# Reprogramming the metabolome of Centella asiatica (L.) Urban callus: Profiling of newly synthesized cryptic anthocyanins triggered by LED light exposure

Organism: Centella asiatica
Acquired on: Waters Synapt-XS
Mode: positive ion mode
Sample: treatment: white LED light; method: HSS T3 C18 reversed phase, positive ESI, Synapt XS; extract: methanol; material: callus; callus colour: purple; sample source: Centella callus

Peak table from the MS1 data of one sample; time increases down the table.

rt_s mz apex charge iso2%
871 242.306 3.1e2 - -
871 599.561 2.6e2 - -
871 293.237 4.5e2 1 -
871 311.249 3.7e2 - -
872 711.550 2.2e2 - -
872 267.293 3.5e2 - -
872 599.554 2.6e2 - -
872 170.112 2.0e2 - -
873 451.263 2.1e2 - -
873 360.276 2.0e2 - -
873 733.534 2.4e2 - -
873 187.144 3.8e2 - -
873 301.098 2.8e2 - -
873 242.309 2.5e2 - -
873 281.276 2.2e2 - -
873 733.546 2.7e2 1 -
874 711.539 2.0e2 - -
874 297.270 2.7e2 - -
874 283.288 2.6e2 - -
875 241.199 2.9e2 - -
875 219.213 2.3e2 - -
875 399.393 4.9e2 1 -
875 709.553 3.3e2 - -
875 709.526 3.0e2 - -
875 281.271 2.4e2 - -
875 315.225 2.3e2 - -
875 704.596 2.0e2 - -
875 275.224 2.0e2 - -
876 293.237 4.9e2 - -
876 194.136 2.0e2 - -
876 337.262 2.7e2 - -
876 319.253 2.2e2 - -
876 224.163 2.4e2 - -
877 542.371 2.1e2 - -
878 733.544 3.0e2 - -
878 229.158 2.8e2 - -
878 267.296 2.1e2 - -
878 225.157 2.3e2 - -
878 224.148 2.9e2 - -
878 194.133 2.0e2 - -
